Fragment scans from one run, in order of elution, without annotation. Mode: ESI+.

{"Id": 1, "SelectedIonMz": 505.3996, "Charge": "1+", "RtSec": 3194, "mass": [123.164, 137.098, 279.282, 306.254, 417.448, 435.527, 449.515, 469.572, 487.481, 488.860], "intensity": [59, 125, 78, 55, 56, 52, 239, 123, 999, 80]}

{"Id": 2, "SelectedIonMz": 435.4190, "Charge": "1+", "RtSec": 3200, "mass": [95.086, 97.101, 109.101, 111.117, 123.117, 137.133, 151.149, 183.138, 417.410, 435.419], "intensity": [584, 410, 861, 394, 843, 999, 457, 568, 390, 403]}

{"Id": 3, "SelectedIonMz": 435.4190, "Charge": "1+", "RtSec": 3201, "mass": [267.228, 281.276, 295.292, 309.323, 323.319, 337.338, 351.369, 365.397, 399.459, 417.458], "intensity": [136, 143, 161, 185, 146, 180, 221, 136, 131, 999]}

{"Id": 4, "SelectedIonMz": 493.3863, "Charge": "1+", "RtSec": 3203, "mass": [151.079, 381.256, 437.221, 448.336, 457.383, 474.541, 475.509], "intensity": [72, 999, 313, 173, 67, 106, 544]}

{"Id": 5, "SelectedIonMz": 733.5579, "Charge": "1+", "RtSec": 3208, "mass": [184.058, 185.022, 186.057, 350.336, 385.266], "intensity": [999, 242, 92, 106, 47]}

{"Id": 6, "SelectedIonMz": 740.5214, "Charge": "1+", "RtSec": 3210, "mass": [91.054, 95.085, 109.101, 119.086, 133.101, 184.074, 203.180, 313.274, 330.280, 599.505], "intensity": [90, 142, 106, 110, 98, 999, 155, 911, 102, 958]}

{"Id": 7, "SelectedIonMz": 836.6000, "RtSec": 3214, "mass": [184.025, 185.033, 186.095, 629.668, 651.581, 677.477, 678.637], "intensity": [999, 253, 85, 40, 996, 44, 41]}

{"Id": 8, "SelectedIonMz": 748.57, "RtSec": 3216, "mass": [184.065, 185.070, 186.056, 359.243, 362.250, 388.299, 390.282, 624.597, 730.623], "intensity": [999, 259, 89, 72, 45, 183, 263, 52, 97]}

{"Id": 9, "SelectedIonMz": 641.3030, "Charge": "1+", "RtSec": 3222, "mass": [267.328, 340.039, 624.240], "intensity": [648, 283, 999]}

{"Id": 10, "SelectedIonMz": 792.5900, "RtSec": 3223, "mass": [184.050, 607.581, 649.571, 650.630, 651.562], "intensity": [446, 204, 74, 254, 999]}

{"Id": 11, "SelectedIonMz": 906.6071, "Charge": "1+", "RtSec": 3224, "mass": [504.384, 526.399, 624.458, 723.626, 846.732, 847.700, 848.901, 872.799, 888.894, 889.758], "intensity": [265, 170, 371, 162, 999, 763, 104, 113, 298, 131]}

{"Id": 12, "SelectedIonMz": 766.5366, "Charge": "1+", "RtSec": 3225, "mass": [95.085, 109.101, 119.086, 121.101, 133.101, 184.074, 203.180, 265.253, 339.290, 625.520], "intensity": [79, 53, 61, 49, 45, 999, 70, 57, 408, 835]}

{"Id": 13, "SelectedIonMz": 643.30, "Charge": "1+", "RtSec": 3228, "mass": [267.291, 269.276, 340.010, 341.120, 342.048, 587.439, 624.671, 626.170], "intensity": [343, 168, 50, 127, 249, 47, 42, 999]}

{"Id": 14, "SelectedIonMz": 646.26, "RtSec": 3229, "mass": [268.249, 534.636, 583.884, 588.659, 590.556, 610.881, 627.621, 628.656, 629.483, 637.723], "intensity": [172, 92, 90, 104, 164, 95, 634, 999, 539, 102]}

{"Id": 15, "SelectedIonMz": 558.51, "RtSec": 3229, "mass": [113.050, 115.867, 158.053, 338.380, 356.665, 368.452, 394.405, 414.158, 417.693, 518.886], "intensity": [398, 490, 446, 510, 543, 423, 999, 421, 444, 491]}

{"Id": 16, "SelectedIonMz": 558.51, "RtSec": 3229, "mass": [385.446, 447.516, 498.480, 502.440, 523.494, 539.650, 540.578, 541.587, 549.337, 550.114], "intensity": [64, 61, 184, 117, 69, 130, 999, 355, 99, 92]}

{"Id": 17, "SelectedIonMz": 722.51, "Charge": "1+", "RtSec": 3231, "mass": [184.069, 185.090, 359.319, 364.330, 704.635], "intensity": [254, 59, 340, 999, 165]}

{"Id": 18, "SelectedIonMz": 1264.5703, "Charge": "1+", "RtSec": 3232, "mass": [307.180, 575.479, 782.635, 1061.788, 1131.271, 1152.290, 1209.464, 1228.965, 1232.986, 1246.831], "intensity": [305, 438, 365, 999, 560, 306, 420, 338, 421, 575]}

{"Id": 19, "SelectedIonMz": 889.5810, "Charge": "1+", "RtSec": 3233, "mass": [629.668, 704.681, 758.719, 807.756, 871.829], "intensity": [378, 123, 999, 88, 75]}

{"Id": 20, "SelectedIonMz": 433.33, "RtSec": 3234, "mass": [127.136, 141.158, 149.091, 167.199, 275.154, 289.162, 293.193, 307.201, 415.462], "intensity": [723, 798, 266, 54, 860, 999, 335, 280, 280]}

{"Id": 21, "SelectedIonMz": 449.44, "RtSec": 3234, "mass": [141.112, 267.240, 281.246, 290.174, 291.255, 295.249, 309.241, 323.295, 365.368, 431.411], "intensity": [285, 271, 241, 219, 283, 239, 362, 297, 268, 999]}

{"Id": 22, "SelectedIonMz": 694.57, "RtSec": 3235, "mass": [184.074, 185.077, 186.078, 694.561], "intensity": [999, 278, 125, 70]}

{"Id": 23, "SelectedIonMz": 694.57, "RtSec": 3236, "mass": [184.042, 185.048, 186.039], "intensity": [999, 329, 143]}

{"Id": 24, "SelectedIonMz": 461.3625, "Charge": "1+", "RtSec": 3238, "mass": [85.113, 99.127, 141.117, 149.024, 155.105, 289.121, 303.199, 307.200, 321.298, 443.405], "intensity": [344, 418, 738, 151, 518, 999, 674, 416, 344, 140]}

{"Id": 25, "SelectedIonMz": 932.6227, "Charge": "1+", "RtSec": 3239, "mass": [504.406, 603.701, 650.489, 655.988, 697.268, 847.364, 872.765, 873.704, 897.990, 914.958], "intensity": [183, 214, 327, 198, 170, 208, 999, 475, 184, 584]}

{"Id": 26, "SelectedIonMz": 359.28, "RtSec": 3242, "mass": [117.140, 121.127, 131.087, 135.149, 143.129, 231.284, 247.289, 303.250, 313.386, 341.369], "intensity": [174, 203, 165, 999, 152, 153, 182, 209, 178, 532]}

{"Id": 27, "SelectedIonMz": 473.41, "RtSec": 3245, "mass": [134.979, 136.017, 136.994, 247.073, 248.153, 249.159, 359.445, 360.343, 361.277, 417.349], "intensity": [524, 190, 168, 163, 299, 171, 193, 643, 999, 186]}

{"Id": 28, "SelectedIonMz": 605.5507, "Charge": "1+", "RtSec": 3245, "mass": [95.085, 97.101, 109.101, 111.117, 121.101, 123.117, 135.117, 265.253, 549.312, 605.551], "intensity": [398, 212, 287, 135, 164, 151, 178, 197, 113, 999]}

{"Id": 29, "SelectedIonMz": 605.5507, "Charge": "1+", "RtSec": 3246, "mass": [135.094, 247.243, 249.307, 265.197, 267.237, 321.267, 531.612, 549.294, 587.568, 605.558], "intensity": [72, 217, 99, 999, 383, 216, 193, 710, 221, 715]}

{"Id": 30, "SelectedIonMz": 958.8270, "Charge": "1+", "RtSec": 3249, "mass": [309.316, 728.175, 846.861, 888.351, 898.729, 902.862, 923.810, 940.992, 941.875, 949.458], "intensity": [569, 185, 228, 214, 222, 190, 482, 999, 281, 264]}

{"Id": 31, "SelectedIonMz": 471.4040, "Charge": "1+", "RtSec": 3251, "mass": [113.130, 135.005, 247.162, 359.302], "intensity": [46, 460, 296, 999]}

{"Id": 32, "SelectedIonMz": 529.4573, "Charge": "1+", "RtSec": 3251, "mass": [175.188, 217.168, 455.294, 467.363, 473.247, 493.540, 510.984, 511.596, 512.516, 521.957], "intensity": [54, 286, 70, 80, 49, 105, 132, 999, 272, 51]}

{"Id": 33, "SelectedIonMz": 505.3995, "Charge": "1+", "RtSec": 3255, "mass": [123.159, 137.126, 239.241, 319.309, 447.512, 449.421, 459.523, 487.514, 488.567, 497.463], "intensity": [122, 49, 65, 56, 86, 191, 82, 999, 134, 122]}

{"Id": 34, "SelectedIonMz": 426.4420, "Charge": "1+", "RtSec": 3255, "mass": [179.001, 194.996, 229.003, 263.059, 265.073, 279.051, 279.087, 281.069, 300.326, 396.423], "intensity": [478, 639, 433, 999, 671, 352, 536, 360, 526, 719]}

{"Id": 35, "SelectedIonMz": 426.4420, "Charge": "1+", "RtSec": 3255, "mass": [247.063, 259.319, 261.208, 300.345, 354.440, 370.443, 384.388, 396.466, 408.438, 409.415], "intensity": [205, 298, 319, 252, 213, 574, 242, 268, 999, 459]}

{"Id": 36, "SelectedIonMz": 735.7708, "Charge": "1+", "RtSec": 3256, "mass": [125.000, 184.074, 185.077, 186.078, 368.389, 369.393], "intensity": [58, 999, 86, 41, 857, 798]}

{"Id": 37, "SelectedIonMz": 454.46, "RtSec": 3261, "mass": [123.129, 167.177, 380.413, 394.446, 398.415, 401.491, 419.452, 437.456], "intensity": [108, 116, 106, 535, 51, 132, 999, 511]}

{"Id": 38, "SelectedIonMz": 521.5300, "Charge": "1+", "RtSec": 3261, "mass": [95.085, 97.101, 109.101, 111.117, 123.117, 125.133, 137.133, 151.148, 165.164, 284.332], "intensity": [500, 756, 999, 831, 689, 354, 483, 653, 224, 239]}

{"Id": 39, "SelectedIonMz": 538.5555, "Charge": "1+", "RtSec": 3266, "mass": [282.248, 503.457, 520.578, 521.463], "intensity": [42, 54, 452, 999]}

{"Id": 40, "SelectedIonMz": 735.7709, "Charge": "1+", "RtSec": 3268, "mass": [184.074, 185.077, 368.389], "intensity": [957, 143, 999]}

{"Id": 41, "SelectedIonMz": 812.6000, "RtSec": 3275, "mass": [184.052, 185.050, 186.065, 207.985, 605.668, 627.599, 725.584], "intensity": [999, 201, 58, 72, 72, 267, 63]}

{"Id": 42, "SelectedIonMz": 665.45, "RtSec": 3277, "mass": [109.101, 184.074, 281.249, 283.262, 307.263, 309.279, 310.282, 371.047, 553.290, 648.550], "intensity": [64, 104, 125, 86, 80, 633, 108, 999, 106, 171]}

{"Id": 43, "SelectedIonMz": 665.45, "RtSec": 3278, "mass": [309.281, 371.067, 553.353, 607.949, 608.795, 609.467, 630.572, 646.991, 647.651, 648.696], "intensity": [645, 999, 197, 126, 259, 970, 553, 303, 634, 680]}

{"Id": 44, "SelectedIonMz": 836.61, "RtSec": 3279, "mass": [184.044, 185.054, 651.601], "intensity": [470, 105, 999]}

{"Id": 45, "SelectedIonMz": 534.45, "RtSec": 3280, "mass": [237.193, 447.409, 478.777, 498.598, 506.726, 515.966, 516.684, 517.606], "intensity": [42, 45, 74, 98, 62, 121, 999, 264]}

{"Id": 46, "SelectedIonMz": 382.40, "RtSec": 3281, "mass": [327.080, 354.378, 365.434], "intensity": [999, 57, 66]}

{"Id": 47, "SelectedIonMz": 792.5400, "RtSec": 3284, "mass": [184.071, 606.670, 607.624, 651.600], "intensity": [150, 57, 157, 999]}

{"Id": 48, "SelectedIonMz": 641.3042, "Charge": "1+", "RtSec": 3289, "mass": [267.232, 309.278, 334.282, 339.990, 529.397, 584.414, 585.389, 622.698, 623.645, 624.357], "intensity": [853, 868, 185, 273, 97, 115, 914, 504, 871, 999]}

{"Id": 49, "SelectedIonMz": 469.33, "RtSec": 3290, "mass": [309.335, 329.159, 409.483, 413.273, 422.454, 423.418, 427.504, 441.493, 451.472, 452.481], "intensity": [86, 483, 128, 91, 117, 158, 82, 101, 999, 684]}

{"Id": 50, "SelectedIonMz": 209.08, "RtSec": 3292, "mass": [139.250, 149.059, 167.013, 190.430, 191.071], "intensity": [66, 999, 581, 104, 849]}

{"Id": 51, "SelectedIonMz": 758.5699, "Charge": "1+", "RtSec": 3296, "mass": [184.049, 574.529, 697.582, 698.538, 699.533], "intensity": [999, 72, 53, 539, 228]}

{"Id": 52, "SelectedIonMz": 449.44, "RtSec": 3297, "mass": [141.141, 142.159, 267.295, 281.284, 290.192, 291.203, 309.267, 323.350, 351.356, 431.477], "intensity": [246, 198, 228, 222, 204, 328, 369, 254, 214, 999]}

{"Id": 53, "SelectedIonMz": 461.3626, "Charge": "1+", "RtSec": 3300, "mass": [149.024, 149.060], "intensity": [999, 70]}

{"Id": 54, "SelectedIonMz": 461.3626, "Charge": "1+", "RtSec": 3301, "mass": [83.095, 99.105, 141.128, 149.088, 155.151, 289.104, 303.172, 307.233, 321.205, 443.517], "intensity": [82, 486, 850, 195, 683, 999, 895, 499, 450, 150]}

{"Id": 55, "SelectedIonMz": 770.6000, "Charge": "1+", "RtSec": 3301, "mass": [184.053, 185.049, 186.033, 629.570, 727.547], "intensity": [999, 242, 87, 86, 452]}

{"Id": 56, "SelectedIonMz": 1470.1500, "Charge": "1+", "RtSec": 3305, "mass": [734.695, 735.676, 736.631, 748.683, 749.686, 750.680, 918.725, 1411.161], "intensity": [554, 999, 543, 73, 138, 77, 56, 46]}

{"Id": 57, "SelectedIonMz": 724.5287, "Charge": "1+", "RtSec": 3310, "mass": [361.356, 364.252, 706.579], "intensity": [340, 999, 155]}

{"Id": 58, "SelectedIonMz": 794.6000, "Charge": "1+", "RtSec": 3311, "mass": [184.028, 185.029, 653.617, 735.606], "intensity": [999, 95, 131, 150]}

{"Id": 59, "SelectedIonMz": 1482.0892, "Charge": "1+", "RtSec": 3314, "mass": [719.805, 720.832, 734.734, 735.659, 736.723, 746.716, 747.718, 748.665, 761.740, 762.653], "intensity": [183, 199, 509, 999, 585, 511, 857, 485, 309, 190]}

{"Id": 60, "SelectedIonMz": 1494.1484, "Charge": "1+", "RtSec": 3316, "mass": [734.684, 748.651, 760.693, 774.694, 917.700, 943.761, 1435.200], "intensity": [949, 132, 999, 144, 49, 63, 58]}

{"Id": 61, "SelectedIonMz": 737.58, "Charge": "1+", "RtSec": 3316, "mass": [184.074, 185.077, 186.078], "intensity": [999, 344, 273]}

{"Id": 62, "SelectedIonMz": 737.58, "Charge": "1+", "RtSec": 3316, "mass": [184.091, 185.061, 186.060], "intensity": [999, 372, 286]}

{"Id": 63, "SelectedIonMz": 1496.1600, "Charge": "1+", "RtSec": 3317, "mass": [98.984, 125.000, 184.074, 185.077], "intensity": [57, 133, 999, 136]}

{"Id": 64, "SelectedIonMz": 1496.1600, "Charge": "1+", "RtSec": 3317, "mass": [734.692, 735.672, 736.647, 749.666, 760.710, 761.682, 762.665, 775.686, 776.650, 1437.232], "intensity": [551, 869, 449, 125, 564, 999, 570, 132, 77, 89]}

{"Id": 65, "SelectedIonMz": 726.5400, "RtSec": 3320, "mass": [361.304, 362.300, 363.328, 364.292, 365.282, 366.245, 707.527, 708.575], "intensity": [192, 329, 190, 792, 999, 469, 134, 329]}

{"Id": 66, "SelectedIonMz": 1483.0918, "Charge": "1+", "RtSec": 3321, "mass": [716.436, 718.161, 718.777, 748.769, 766.671, 768.652, 780.504, 949.736, 1116.935, 1383.981], "intensity": [298, 168, 999, 312, 592, 713, 178, 152, 165, 152]}

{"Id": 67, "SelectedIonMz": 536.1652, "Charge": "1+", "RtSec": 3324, "mass": [149.045, 221.085, 223.064, 281.052, 299.062, 326.966, 341.019, 344.977, 359.029, 415.037], "intensity": [585, 144, 120, 999, 929, 110, 152, 216, 140, 549]}

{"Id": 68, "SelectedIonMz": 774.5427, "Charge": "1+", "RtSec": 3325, "mass": [91.054, 93.070, 119.086, 131.086, 133.101, 184.074, 185.077, 292.300, 385.274, 390.277], "intensity": [73, 71, 70, 61, 63, 653, 125, 144, 999, 255]}

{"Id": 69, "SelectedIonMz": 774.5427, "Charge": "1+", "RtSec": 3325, "mass": [184.096, 385.317, 390.309, 633.583, 756.656], "intensity": [59, 348, 999, 55, 143]}

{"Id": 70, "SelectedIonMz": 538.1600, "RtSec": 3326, "mass": [149.045, 281.052, 282.052, 283.049, 299.062, 300.063, 301.059, 416.038, 417.036, 505.108], "intensity": [571, 671, 313, 730, 610, 261, 695, 154, 999, 230]}

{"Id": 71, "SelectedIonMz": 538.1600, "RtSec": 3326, "mass": [281.098, 282.083, 283.096, 505.167, 521.148], "intensity": [95, 43, 102, 446, 999]}

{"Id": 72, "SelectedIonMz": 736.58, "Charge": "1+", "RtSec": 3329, "mass": [184.112, 185.088, 186.073], "intensity": [999, 302, 101]}

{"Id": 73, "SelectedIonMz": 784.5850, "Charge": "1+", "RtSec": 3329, "mass": [184.041, 600.522, 723.655, 724.576, 725.550], "intensity": [999, 93, 56, 534, 205]}

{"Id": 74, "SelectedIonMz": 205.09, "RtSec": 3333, "mass": [186.792, 194.811, 205.088], "intensity": [854, 999, 983]}

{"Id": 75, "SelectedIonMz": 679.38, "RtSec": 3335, "mass": [305.367, 322.025, 323.333, 623.503, 660.625, 661.756, 662.441], "intensity": [235, 438, 999, 263, 50, 232, 666]}

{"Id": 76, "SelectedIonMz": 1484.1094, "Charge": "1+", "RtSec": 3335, "mass": [718.596, 732.528, 760.654, 768.755, 782.756, 842.695, 885.672, 908.840, 951.794, 1427.478], "intensity": [983, 172, 95, 999, 93, 87, 126, 301, 221, 131]}

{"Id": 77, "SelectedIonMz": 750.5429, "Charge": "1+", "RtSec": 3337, "mass": [361.284, 364.255, 387.282, 390.281, 609.514, 732.587], "intensity": [240, 857, 441, 999, 245, 264]}

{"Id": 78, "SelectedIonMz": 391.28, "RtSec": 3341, "mass": [71.075, 113.087, 149.012, 167.043, 261.007, 279.147, 292.328, 293.308], "intensity": [122, 239, 999, 193, 145, 867, 241, 207]}

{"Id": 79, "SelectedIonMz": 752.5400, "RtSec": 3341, "mass": [362.278, 364.279, 365.270, 366.277, 388.317, 390.297, 391.293, 392.287, 611.549, 734.586], "intensity": [267, 478, 600, 333, 327, 637, 999, 563, 315, 569]}

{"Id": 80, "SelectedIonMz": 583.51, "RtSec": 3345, "mass": [261.287, 269.228, 277.327, 279.282, 285.201, 368.363, 509.560, 527.443, 565.591, 566.625], "intensity": [59, 195, 68, 999, 125, 91, 59, 665, 404, 62]}

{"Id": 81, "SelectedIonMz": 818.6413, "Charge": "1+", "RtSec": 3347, "mass": [184.021, 552.368, 632.606, 633.615, 677.555, 759.566, 760.653], "intensity": [791, 70, 72, 925, 974, 302, 999]}

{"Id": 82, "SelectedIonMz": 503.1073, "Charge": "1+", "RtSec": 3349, "mass": [147.066, 149.045, 167.056, 221.085, 281.051, 299.062, 326.966, 341.018, 344.977, 415.038], "intensity": [171, 999, 187, 220, 675, 655, 208, 162, 434, 322]}

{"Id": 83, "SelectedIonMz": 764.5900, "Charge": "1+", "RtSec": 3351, "mass": [125.000, 184.074, 185.077, 186.078, 187.082], "intensity": [42, 999, 424, 441, 98]}

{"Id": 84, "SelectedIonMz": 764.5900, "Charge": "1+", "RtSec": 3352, "mass": [184.057, 185.031, 186.026, 187.013, 188.091, 721.657], "intensity": [999, 560, 577, 131, 40, 82]}

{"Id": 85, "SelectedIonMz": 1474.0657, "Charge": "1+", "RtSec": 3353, "mass": [364.367, 390.200, 724.631, 744.798, 750.754, 768.731, 782.908, 868.722, 897.032, 972.856], "intensity": [303, 196, 336, 333, 999, 464, 217, 180, 318, 476]}

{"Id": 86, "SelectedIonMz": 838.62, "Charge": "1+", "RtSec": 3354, "mass": [184.047, 185.075, 186.081, 262.089, 653.629], "intensity": [795, 180, 70, 52, 999]}

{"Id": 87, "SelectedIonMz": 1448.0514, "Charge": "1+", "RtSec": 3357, "mass": [361.282, 362.284, 364.281, 365.255, 583.573, 584.525, 724.573, 725.604, 946.912, 947.929], "intensity": [126, 54, 341, 106, 120, 78, 999, 859, 139, 233]}

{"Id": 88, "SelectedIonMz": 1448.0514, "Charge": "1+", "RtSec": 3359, "mass": [361.305, 364.281, 583.560, 706.614, 723.934, 724.623, 946.921], "intensity": [93, 280, 116, 61, 102, 999, 196]}

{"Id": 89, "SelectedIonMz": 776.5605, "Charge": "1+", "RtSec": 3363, "mass": [387.353, 390.283, 635.601, 758.648], "intensity": [404, 999, 225, 131]}

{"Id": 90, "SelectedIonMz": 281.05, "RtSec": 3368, "mass": [149.023, 150.027, 151.028, 265.020, 266.020, 267.001, 281.051], "intensity": [6, 11, 10, 48, 12, 8, 999]}

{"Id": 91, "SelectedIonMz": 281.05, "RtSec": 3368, "mass": [149.062, 150.045, 151.120, 205.146, 206.115, 207.128, 235.243, 263.220, 264.285], "intensity": [65, 98, 174, 266, 455, 999, 42, 246, 53]}

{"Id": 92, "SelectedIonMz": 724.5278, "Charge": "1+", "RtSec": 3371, "mass": [361.329, 364.255, 706.549], "intensity": [316, 999, 146]}

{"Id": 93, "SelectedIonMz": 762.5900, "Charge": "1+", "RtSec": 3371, "mass": [184.097, 185.087, 186.127], "intensity": [999, 248, 112]}

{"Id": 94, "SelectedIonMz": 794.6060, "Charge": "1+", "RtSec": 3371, "mass": [184.033, 652.638, 653.599], "intensity": [999, 134, 833]}

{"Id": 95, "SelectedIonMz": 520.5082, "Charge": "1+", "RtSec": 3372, "mass": [256.320, 282.283, 490.540, 502.533], "intensity": [53, 118, 184, 999]}

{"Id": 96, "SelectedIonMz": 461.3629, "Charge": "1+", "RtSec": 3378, "mass": [99.101, 141.104, 149.047, 155.124, 289.126, 303.113, 307.196, 321.213, 405.412, 442.825], "intensity": [520, 914, 207, 730, 999, 890, 499, 461, 52, 55]}

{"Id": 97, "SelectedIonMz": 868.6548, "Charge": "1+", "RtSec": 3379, "mass": [369.391, 504.408, 586.542, 683.694, 727.685, 808.767, 810.769, 851.805], "intensity": [52, 104, 61, 999, 49, 86, 366, 77]}

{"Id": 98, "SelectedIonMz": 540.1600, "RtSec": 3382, "mass": [149.045, 151.042, 283.049, 284.049, 285.046, 301.060, 303.057, 417.035, 419.033, 507.105], "intensity": [530, 329, 892, 304, 438, 841, 382, 363, 999, 278]}

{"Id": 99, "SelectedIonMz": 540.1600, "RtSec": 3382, "mass": [283.093, 285.086, 507.177, 521.865, 523.153], "intensity": [101, 65, 393, 42, 999]}

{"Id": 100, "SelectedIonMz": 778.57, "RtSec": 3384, "mass": [387.356, 388.364, 389.382, 390.359, 391.343, 392.312, 637.661, 759.733, 760.720], "intensity": [239, 390, 245, 684, 931, 467, 999, 60, 271]}

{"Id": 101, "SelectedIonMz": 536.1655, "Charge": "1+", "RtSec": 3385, "mass": [147.066, 149.045, 221.085, 223.064, 281.051, 299.062, 341.019, 344.977, 359.029, 415.037], "intensity": [109, 576, 147, 119, 999, 927, 152, 222, 144, 559]}

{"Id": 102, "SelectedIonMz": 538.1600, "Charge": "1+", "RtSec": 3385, "mass": [149.045, 151.042, 281.052, 282.052, 283.049, 299.062, 300.063, 301.060, 346.974, 417.036], "intensity": [931, 237, 798, 338, 902, 751, 368, 903, 297, 999]}

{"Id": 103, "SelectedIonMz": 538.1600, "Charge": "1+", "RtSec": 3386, "mass": [281.065, 283.073, 504.492, 505.186, 521.099], "intensity": [90, 108, 41, 375, 999]}

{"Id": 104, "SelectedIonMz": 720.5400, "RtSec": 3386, "mass": [184.074, 185.077, 280.300, 579.527], "intensity": [999, 110, 59, 278]}

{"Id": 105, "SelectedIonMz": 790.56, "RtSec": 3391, "mass": [184.074, 185.077, 186.078, 187.082], "intensity": [999, 416, 414, 96]}

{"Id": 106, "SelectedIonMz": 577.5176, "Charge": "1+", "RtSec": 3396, "mass": [95.086, 97.101, 109.101, 121.101, 123.117, 135.117, 149.133, 239.238, 265.253, 577.520], "intensity": [586, 282, 428, 226, 218, 247, 137, 135, 212, 999]}

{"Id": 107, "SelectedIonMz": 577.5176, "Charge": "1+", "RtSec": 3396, "mass": [135.080, 149.145, 165.206, 237.192, 239.230, 247.241, 265.248, 321.308, 503.479, 559.567], "intensity": [106, 86, 85, 94, 449, 222, 999, 198, 154, 213]}

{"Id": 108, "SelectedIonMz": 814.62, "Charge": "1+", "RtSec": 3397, "mass": [184.074, 185.077, 186.078], "intensity": [999, 212, 102]}

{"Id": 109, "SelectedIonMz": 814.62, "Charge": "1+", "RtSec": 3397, "mass": [183.990, 185.049, 186.044, 673.603, 771.566], "intensity": [999, 238, 90, 156, 209]}

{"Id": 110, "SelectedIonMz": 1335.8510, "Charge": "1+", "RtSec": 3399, "mass": [628.700, 646.731, 771.012, 780.823, 810.736, 811.724, 812.759, 952.878, 1114.949, 1318.071], "intensity": [332, 338, 312, 269, 587, 899, 427, 350, 824, 999]}

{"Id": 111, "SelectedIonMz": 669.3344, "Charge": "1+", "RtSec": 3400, "mass": [277.301, 340.058, 650.893, 652.337], "intensity": [163, 400, 62, 999]}

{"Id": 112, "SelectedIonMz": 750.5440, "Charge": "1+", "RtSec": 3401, "mass": [93.070, 119.086, 184.074, 185.077, 203.180, 292.300, 361.274, 364.262, 387.290, 390.277], "intensity": [101, 135, 999, 206, 108, 139, 445, 130, 591, 185]}

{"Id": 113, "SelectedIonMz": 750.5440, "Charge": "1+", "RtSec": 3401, "mass": [184.053, 361.273, 364.267, 387.309, 390.274, 392.298, 609.565, 732.581], "intensity": [116, 234, 601, 289, 999, 126, 75, 246]}

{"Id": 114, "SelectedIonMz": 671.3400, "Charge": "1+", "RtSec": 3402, "mass": [277.294, 279.310, 295.254, 296.303, 297.287, 340.081, 341.054, 342.045, 653.468, 654.360], "intensity": [73, 47, 750, 258, 347, 152, 110, 192, 344, 999]}

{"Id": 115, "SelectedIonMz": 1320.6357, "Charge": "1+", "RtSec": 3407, "mass": [612.727, 628.693, 629.649, 630.706, 810.760, 953.668, 954.814, 955.917, 1116.596, 1117.913], "intensity": [249, 325, 566, 416, 443, 305, 381, 336, 999, 698]}

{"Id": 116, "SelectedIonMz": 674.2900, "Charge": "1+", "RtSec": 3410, "mass": [296.293, 311.360, 364.389, 390.417, 392.317, 616.749, 638.628, 655.761, 656.694, 657.544], "intensity": [157, 197, 875, 199, 377, 199, 155, 659, 999, 533]}

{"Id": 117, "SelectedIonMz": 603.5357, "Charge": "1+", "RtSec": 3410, "mass": [95.085, 97.101, 109.101, 111.117, 121.101, 135.117, 149.133, 247.243, 265.253, 603.536], "intensity": [367, 214, 262, 123, 256, 280, 151, 149, 369, 999]}

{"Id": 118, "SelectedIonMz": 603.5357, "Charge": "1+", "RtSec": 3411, "mass": [135.124, 149.144, 151.157, 163.154, 247.290, 265.281, 321.309, 529.534, 547.566, 585.629], "intensity": [70, 65, 48, 43, 178, 999, 240, 178, 45, 105]}

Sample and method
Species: Homo sapiens
MS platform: LTQ Orbitrap Velos
Preparation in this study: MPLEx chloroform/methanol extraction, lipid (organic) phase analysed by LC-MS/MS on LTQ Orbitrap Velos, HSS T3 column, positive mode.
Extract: MPLEx chloroform phase (lipids)
Treatment: mock infection
Material: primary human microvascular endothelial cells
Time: 36 h
Method: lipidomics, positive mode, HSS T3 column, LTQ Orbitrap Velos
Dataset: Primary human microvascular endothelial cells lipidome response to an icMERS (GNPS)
